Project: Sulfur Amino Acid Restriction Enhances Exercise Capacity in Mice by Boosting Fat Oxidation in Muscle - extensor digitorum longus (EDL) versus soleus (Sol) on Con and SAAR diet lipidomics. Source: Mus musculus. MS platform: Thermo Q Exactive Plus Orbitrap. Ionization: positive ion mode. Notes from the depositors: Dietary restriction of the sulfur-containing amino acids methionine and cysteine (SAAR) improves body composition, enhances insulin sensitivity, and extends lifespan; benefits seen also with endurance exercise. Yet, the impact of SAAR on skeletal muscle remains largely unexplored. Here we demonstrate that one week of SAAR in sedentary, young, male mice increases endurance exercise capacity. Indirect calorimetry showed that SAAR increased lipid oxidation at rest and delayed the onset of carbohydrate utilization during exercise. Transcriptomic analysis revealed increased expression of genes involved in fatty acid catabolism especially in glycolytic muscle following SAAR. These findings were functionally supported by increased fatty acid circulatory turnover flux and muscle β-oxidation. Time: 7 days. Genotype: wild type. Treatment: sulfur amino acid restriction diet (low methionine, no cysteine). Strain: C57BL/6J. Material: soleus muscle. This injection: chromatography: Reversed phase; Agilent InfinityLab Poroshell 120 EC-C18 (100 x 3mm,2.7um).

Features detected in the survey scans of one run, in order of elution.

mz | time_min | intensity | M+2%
998.910 | 20.57 | 2.8e6 | -
978.847 | 20.57 | 2.4e6 | -
882.790 | 20.57 | 2.2e6 | 17
629.549 | 20.57 | 8.0e5 | -
792.706 | 20.57 | 7.6e5 | -
927.922 | 20.57 | 3.4e5 | -
832.774 | 20.59 | 1.3e6 | -
933.786 | 20.59 | 1.1e6 | -
971.882 | 20.59 | 8.2e5 | -
791.703 | 20.59 | 7.1e5 | -
964.830 | 20.59 | 6.8e5 | -
993.857 | 20.59 | 3.6e5 | -
846.899 | 20.59 | 3.4e5 | -
591.534 | 20.61 | 5.6e5 | -
895.772 | 20.61 | 3.5e5 | -
858.790 | 20.64 | 1.6e6 | -
934.820 | 20.64 | 8.4e5 | -
577.627 | 20.64 | 5.7e5 | -
617.549 | 20.64 | 3.8e5 | -
908.862 | 20.66 | 2.9e6 | 20
551.503 | 20.66 | 1.8e6 | -
884.805 | 20.66 | 1.6e6 | -
594.654 | 20.66 | 6.6e5 | -
857.755 | 20.66 | 6.5e5 | -
924.856 | 20.66 | 4.0e5 | -
921.788 | 20.66 | 3.6e5 | -
966.846 | 20.68 | 4.6e5 | -
910.819 | 20.70 | 1.5e6 | 18
934.841 | 20.70 | 5.1e5 | -
692.633 | 20.70 | 4.0e5 | -
883.770 | 20.73 | 1.7e6 | -
950.873 | 20.73 | 9.3e5 | 38
877.989 | 20.73 | 8.5e5 | -
920.843 | 20.73 | 7.9e5 | -
988.889 | 20.73 | 3.6e5 | -
879.656 | 20.75 | 8.1e5 | -
861.790 | 20.75 | 5.2e5 | -
886.820 | 20.77 | 1.3e6 | -
946.858 | 20.80 | 4.2e5 | -
976.888 | 20.82 | 9.0e5 | 30
903.968 | 20.82 | 8.6e5 | -
970.859 | 20.84 | 5.4e5 | -
887.805 | 20.84 | 4.9e5 | -
603.534 | 20.87 | 2.2e6 | -
960.857 | 20.87 | 5.7e5 | -
632.568 | 20.89 | 5.5e5 | -
